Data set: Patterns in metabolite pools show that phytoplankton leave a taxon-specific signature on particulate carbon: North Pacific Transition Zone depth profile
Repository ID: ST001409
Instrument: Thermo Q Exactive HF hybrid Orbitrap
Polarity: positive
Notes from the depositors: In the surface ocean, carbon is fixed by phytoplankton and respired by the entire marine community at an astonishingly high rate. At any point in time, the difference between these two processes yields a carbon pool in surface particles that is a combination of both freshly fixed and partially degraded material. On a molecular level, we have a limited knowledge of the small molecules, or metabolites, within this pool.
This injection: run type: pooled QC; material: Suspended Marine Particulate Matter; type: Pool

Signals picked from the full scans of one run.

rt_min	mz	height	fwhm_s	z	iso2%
7.13	171.084	5.4e4	21	-	-
7.13	154.072	5.3e4	23	-	-
7.13	285.030	5.0e4	17	-	-
7.13	141.102	4.6e4	14	-	-
7.13	217.108	4.5e4	26	-	-
7.13	156.102	3.9e4	14	-	-
7.13	172.110	3.7e4	7	-	-
7.13	200.103	3.4e4	11	-	-
7.15	244.112	2.0e5	17	-	-
7.15	126.078	1.1e5	27	-	-
7.15	195.088	7.2e4	23	-	-
7.15	282.120	7.1e4	18	-	-
7.15	178.098	7.0e4	22	-	-
7.15	181.097	6.8e4	20	-	-
7.15	131.082	6.6e4	28	-	-
7.15	249.123	6.3e4	77	-	-
7.15	98.061	5.2e4	18	-	-
7.15	280.121	4.3e4	14	-	-
7.16	137.082	5.1e4	20	-	-
7.16	115.087	3.8e4	12	-	-
7.16	192.088	3.4e4	9	-	-
7.16	146.081	3.2e4	5	-	-
7.18	174.113	1.1e5	22	-	-
7.18	227.139	7.7e4	22	-	-
7.18	210.113	5.3e4	19	-	-
7.18	109.102	4.7e4	19	-	-
7.18	115.123	4.2e4	5	-	-
7.18	155.118	3.8e4	6	-	-
7.18	122.060	3.6e4	17	-	-
7.18	135.092	3.4e4	6	-	-
7.18	155.093	3.2e4	10	-	-
7.19	240.143	6.7e4	22	-	-
7.19	343.190	6.5e4	17	-	-
7.19	197.129	5.1e4	23	-	-
7.19	133.076	4.8e4	12	-	-
7.19	137.107	4.5e4	14	-	-
7.19	184.133	4.4e4	11	-	-
7.19	154.086	4.0e4	7	-	-
7.19	138.091	3.5e4	5	-	-
7.21	89.071	1.0e5	28	-	-
7.21	169.097	6.9e4	23	-	-
7.21	132.965	6.7e4	24	-	-
7.21	91.055	6.3e4	20	-	-
7.21	283.283	5.8e4	23	-	-
7.21	110.080	5.0e4	19	-	-
7.21	156.113	3.4e4	10	-	-
7.21	246.145	3.3e4	5	-	-
7.22	88.051	7.4e4	21	-	-
7.22	126.055	5.1e4	16	-	-
7.22	164.093	3.9e4	18	-	-
7.22	210.076	3.6e4	8	-	-
7.22	177.055	3.5e4	9	-	-
7.22	64.065	3.4e4	15	-	-
7.24	192.123	6.4e4	11	-	-
7.24	188.128	5.4e4	13	-	-
7.24	192.113	5.0e4	16	-	-
7.24	183.113	4.2e4	17	-	-
7.24	226.107	4.0e4	7	-	-
7.24	132.138	3.5e4	5	-	-
7.25	100.040	5.3e4	30	-	-
7.25	177.077	3.8e4	11	-	-
7.27	157.170	6.4e4	24	-	-
7.27	195.113	5.4e4	18	-	-
7.27	96.081	5.0e4	14	-	-
7.27	222.149	3.7e4	4	-	-
7.28	87.092	8.8e4	36	-	-
7.28	183.161	8.7e4	21	-	-
7.28	354.940	8.1e4	22	-	-
7.28	382.200	6.4e4	7	-	-
7.28	446.865	6.0e4	4	-	-
7.28	150.113	5.1e4	18	-	-
7.28	313.143	4.5e4	20	-	-
7.28	302.139	3.9e4	6	-	-
7.30	105.954	1.1e5	23	-	-
7.30	112.076	9.3e4	13	-	-
7.30	280.264	8.5e4	21	-	-
7.30	229.119	8.5e4	11	-	-
7.30	145.097	6.7e4	4	-	-
7.30	214.127	4.8e4	55	-	-
7.31	128.082	2.7e5	35	-	-
7.31	189.123	2.4e5	17	-	-
7.31	256.300	7.4e4	10	-	-
7.31	578.274	7.3e4	35	-	-
7.31	85.040	6.0e4	22	-	-
7.31	166.050	4.8e4	9	-	-
7.31	339.921	4.4e4	12	-	-
7.33	113.091	2.9e5	75	-	-
7.33	551.210	1.6e5	26	-	-
7.33	129.066	1.6e5	29	-	-
7.33	138.066	1.3e5	29	-	-
7.33	180.044	9.6e4	24	-	-
7.33	295.117	8.1e4	20	-	-
7.33	71.061	7.1e4	27	-	-
7.33	212.033	6.6e4	18	-	-
7.33	299.161	6.1e4	22	-	-
7.34	118.178	2.6e5	9	-	-
7.34	219.899	1.4e5	83	-	-
7.34	458.883	1.1e5	7	-	-
7.34	370.234	9.7e4	27	-	-
7.34	274.057	9.7e4	19	-	-
